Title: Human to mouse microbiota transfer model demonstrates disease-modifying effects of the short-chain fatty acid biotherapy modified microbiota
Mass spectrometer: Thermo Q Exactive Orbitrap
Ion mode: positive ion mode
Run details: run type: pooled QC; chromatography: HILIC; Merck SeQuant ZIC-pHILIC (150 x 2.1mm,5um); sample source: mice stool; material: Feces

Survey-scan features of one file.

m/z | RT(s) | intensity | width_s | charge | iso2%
325.1789 | 1097 | 1.1e6 | 18 | - | -
425.2143 | 1099 | 1.5e6 | 22 | - | -
152.1075 | 1099 | 1.0e6 | 29 | - | -
359.1550 | 1103 | 1.3e6 | 21 | - | -
188.1162 | 1108 | 2.3e6 | 15 | 2 | -
280.1768 | 1108 | 1.1e6 | 26 | - | -
334.1771 | 1109 | 1.8e6 | 29 | - | -
267.1569 | 1111 | 1.3e6 | 18 | - | -
238.1555 | 1112 | 2.7e6 | 65 | - | -
92.0708 | 1114 | 1.1e6 | 27 | - | -
330.1820 | 1117 | 2.2e6 | 35 | 1 | -
211.1447 | 1119 | 1.4e6 | 90 | - | -
376.2165 | 1119 | 1.4e6 | 44 | - | -
199.1197 | 1120 | 1.2e6 | 25 | - | -
393.2023 | 1121 | 1.1e6 | 33 | - | -
276.1962 | 1122 | 1.4e6 | 154 | - | -
106.0865 | 1123 | 1.8e6 | 32 | - | -
355.2232 | 1125 | 4.4e6 | 33 | - | -
228.1800 | 1125 | 1.1e6 | 262 | - | -
335.1577 | 1130 | 1.3e6 | 24 | - | -
241.1553 | 1132 | 4.2e6 | 46 | - | -
143.1183 | 1135 | 2.5e6 | 30 | 1 | -
126.0916 | 1135 | 1.3e6 | 29 | - | -
266.1868 | 1136 | 4.9e6 | 40 | - | -
293.1713 | 1136 | 3.6e6 | 49 | - | -
320.1823 | 1136 | 1.2e6 | 14 | 1 | -
116.0708 | 1139 | 2.2e6 | 40 | - | -
193.1343 | 1140 | 1.7e6 | 52 | - | -
309.1453 | 1143 | 1.6e6 | 36 | 1 | -
137.1077 | 1143 | 1.3e6 | 39 | - | -
133.0975 | 1144 | 5.4e6 | 36 | - | -
260.1558 | 1144 | 2.6e6 | 51 | 2 | -
281.1865 | 1144 | 2.1e6 | 30 | - | -
279.1557 | 1145 | 1.4e6 | 29 | - | -
182.1029 | 1145 | 1.2e6 | 104 | - | -
352.1798 | 1147 | 2.0e6 | 19 | - | -
234.0777 | 1150 | 2.9e6 | 120 | 1 | -
183.1134 | 1150 | 2.1e6 | 34 | - | -
251.1762 | 1150 | 1.2e6 | 55 | - | -
251.1504 | 1150 | 1.1e6 | 46 | 2 | -
270.1817 | 1151 | 1.6e6 | 41 | - | -
311.1970 | 1151 | 1.3e6 | 28 | - | -
206.1525 | 1152 | 4.4e6 | 25 | - | -
228.1700 | 1152 | 1.5e6 | 31 | - | -
345.2022 | 1153 | 1.5e6 | 26 | - | -
157.1340 | 1154 | 2.2e6 | 28 | - | -
346.1765 | 1160 | 3.9e6 | 38 | 1 | -
296.1347 | 1160 | 1.2e6 | 63 | - | -
388.2078 | 1160 | 1.1e6 | 32 | - | -
128.9538 | 1161 | 1.1e6 | 123 | - | -
205.1553 | 1162 | 1.8e6 | 26 | - | -
452.2002 | 1164 | 2.1e6 | 26 | 1 | 11
253.1750 | 1165 | 1.5e6 | 24 | - | -
319.1621 | 1167 | 5.4e6 | 22 | 1 | -
296.1973 | 1167 | 1.9e6 | 48 | - | -
233.1613 | 1171 | 3.5e6 | 22 | - | -
250.1656 | 1171 | 1.3e6 | 34 | - | -
161.1289 | 1173 | 2.2e6 | 35 | - | -
374.2370 | 1173 | 1.2e6 | 134 | - | -
236.1500 | 1174 | 1.2e6 | 23 | - | -
340.1873 | 1174 | 1.1e6 | 10 | - | -
282.1568 | 1174 | 1.0e6 | 21 | - | -
167.1184 | 1175 | 2.5e6 | 61 | 1 | -
242.1614 | 1175 | 1.2e6 | 22 | - | -
398.2041 | 1178 | 2.4e6 | 60 | - | -
345.1818 | 1180 | 1.9e6 | 25 | - | -
265.1549 | 1181 | 1.1e6 | 44 | - | -
280.1398 | 1183 | 1.8e6 | 33 | - | -
409.1972 | 1184 | 3.3e6 | 38 | - | -
237.1241 | 1184 | 1.2e6 | 27 | - | -
234.1092 | 1186 | 3.9e6 | 19 | - | -
273.1571 | 1186 | 1.4e6 | 17 | - | -
354.1554 | 1186 | 1.0e6 | 42 | - | -
238.1645 | 1187 | 2.2e6 | 35 | - | -
274.1404 | 1187 | 1.5e6 | 26 | - | -
410.2013 | 1187 | 1.1e6 | 22 | - | -
128.1073 | 1189 | 4.9e6 | 31 | - | -
148.0972 | 1189 | 3.2e6 | 103 | - | -
267.1710 | 1190 | 5.0e6 | 37 | - | -
271.1657 | 1192 | 2.5e6 | 62 | - | -
131.1182 | 1192 | 1.2e6 | 20 | - | -
260.1973 | 1193 | 2.2e6 | 18 | - | -
428.2151 | 1193 | 2.1e6 | 27 | - | -
152.1277 | 1194 | 1.6e6 | 14 | - | -
255.1458 | 1194 | 1.2e6 | 20 | - | -
228.1700 | 1194 | 1.1e6 | 20 | - | -
248.1430 | 1195 | 1.1e6 | 27 | - | -
136.0972 | 1196 | 2.8e6 | 34 | - | -
326.2079 | 1196 | 1.8e6 | 37 | - | -
289.2323 | 1196 | 1.3e6 | 18 | - | -
145.1204 | 1197 | 3.4e6 | 16 | - | -
228.1436 | 1198 | 2.6e6 | 27 | - | -
308.1977 | 1198 | 1.5e6 | 41 | - | -
260.1495 | 1200 | 1.6e6 | 44 | - | -
290.1508 | 1200 | 1.4e6 | 29 | - | -
377.1971 | 1200 | 1.3e6 | 26 | - | -
231.1708 | 1200 | 1.2e6 | 19 | - | -
393.2242 | 1200 | 2.2e6 | 41 | - | -
284.1975 | 1200 | 1.3e6 | 22 | - | -
288.1712 | 1201 | 1.2e6 | 35 | - | -
